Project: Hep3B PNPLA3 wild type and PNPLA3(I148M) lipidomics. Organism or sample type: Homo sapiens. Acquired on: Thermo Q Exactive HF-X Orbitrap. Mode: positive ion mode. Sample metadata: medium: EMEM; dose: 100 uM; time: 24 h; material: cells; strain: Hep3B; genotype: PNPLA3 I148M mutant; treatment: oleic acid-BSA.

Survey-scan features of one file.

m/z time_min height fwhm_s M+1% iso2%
600.468 2.51 2.2e6 17 35 7
311.255 2.51 8.0e5 23 - -
556.441 2.56 2.8e6 16 34 6
429.261 2.57 1.9e6 8 25 -
451.316 2.57 6.4e5 9 37 -
518.321 2.59 5.5e6 9 27 -
512.415 2.59 3.5e6 14 27 6
286.310 2.61 8.6e5 9 20 -
454.292 2.62 7.3e6 6 24 4
468.389 2.64 3.3e6 15 27 5
496.420 2.65 1.3e6 78 32 -
424.363 2.66 2.4e6 14 22 88
540.447 2.66 1.6e6 79 - -
425.266 2.66 1.0e6 7 25 -
629.502 2.66 5.9e5 61 - -
492.389 2.70 6.3e5 15 26 -
380.337 2.71 2.0e6 13 30 -
469.313 2.71 1.9e6 16 30 -
363.310 2.71 1.2e6 13 21 -
716.551 2.71 9.1e5 42 - -
648.423 2.71 7.8e5 21 - -
246.243 2.71 6.0e5 244 - -
368.352 2.71 5.9e5 10 - -
567.355 2.73 7.3e5 8 36 -
550.374 2.73 6.2e5 7 - -
544.337 2.74 3.5e6 9 26 5
628.499 2.74 1.3e6 87 - -
525.858 2.74 9.8e5 4 - -
532.977 2.74 8.4e5 5 - -
650.438 2.74 7.0e5 21 38 -
275.277 2.74 6.6e5 289 - -
672.525 2.76 1.0e6 74 - -
486.345 2.76 9.8e5 7 - -
509.334 2.76 7.6e5 7 29 -
336.310 2.76 7.0e5 12 - -
360.362 2.79 1.1e6 11 30 -
502.290 2.80 6.7e5 7 29 -
529.360 2.82 1.2e6 14 39 17
330.300 2.83 8.2e5 11 22 -
401.266 2.83 5.9e5 14 29 -
654.332 2.91 1.3e6 10 37 8
637.305 2.91 1.1e6 10 38 9
376.263 2.93 9.9e5 11 39 -
480.345 3.03 2.6e6 13 26 -
622.408 3.11 6.8e5 34 34 8
335.221 3.11 5.8e5 12 22 -
482.361 3.17 2.0e6 12 27 5
510.355 3.18 6.7e6 11 26 5
408.293 3.18 4.2e6 10 25 3
470.215 3.18 1.4e6 10 24 48
344.316 3.18 5.9e5 9 20 -
358.368 3.30 1.1e6 12 23 -
508.376 3.33 6.9e5 14 30 -
536.371 3.33 6.6e5 13 28 -
554.176 3.44 1.2e6 7 45 33
371.101 3.44 7.4e5 7 27 15
716.551 3.68 9.4e5 48 - -
672.525 3.74 1.5e6 22 - -
650.439 3.77 4.1e6 27 35 9
672.421 3.77 5.9e5 12 40 -
628.499 3.80 2.1e6 22 34 8
428.373 3.82 1.1e6 10 32 -
353.266 3.82 1.1e6 8 18 -
584.473 3.85 2.9e6 19 32 7
717.549 3.85 6.5e5 6 41 -
540.447 3.91 3.5e6 17 29 7
527.899 3.97 6.2e5 11 - -
520.878 3.97 6.2e5 11 - -
496.420 3.98 3.1e6 17 31 6
546.352 4.00 8.1e6 12 28 6
562.326 4.00 7.3e5 10 37 -
676.454 4.01 4.4e6 22 39 11
357.299 4.03 1.9e6 7 20 -
339.289 4.03 1.7e6 8 18 -
735.574 4.03 1.2e6 7 52 9
374.326 4.03 7.3e5 8 28 -
743.560 4.04 2.6e6 14 44 13
738.605 4.04 2.3e6 6 45 10
452.394 4.04 1.9e6 16 28 -
504.306 4.04 1.4e6 6 27 -
265.252 4.04 1.2e6 7 21 -
341.305 4.04 9.2e5 7 20 -
756.615 4.04 9.2e5 7 58 18
761.572 4.04 8.7e5 14 43 14
441.252 4.04 7.4e5 14 30 -
550.386 4.06 7.4e6 12 32 6
408.368 4.12 1.3e6 14 27 -
391.341 4.12 6.0e5 15 25 -
508.340 4.15 1.2e6 8 32 -
364.214 4.43 1.3e6 11 - -
365.221 4.44 5.9e5 11 23 -
430.364 4.51 1.6e6 14 24 5
228.196 4.51 8.6e5 14 15 -
431.384 4.51 6.8e5 13 29 -
226.180 4.51 6.7e5 15 14 -
408.308 4.51 6.6e5 14 25 -
538.386 4.52 6.4e5 15 - -
508.376 4.72 8.7e5 16 29 -
466.329 4.78 6.8e5 8 25 -
628.194 4.89 1.3e6 7 59 41
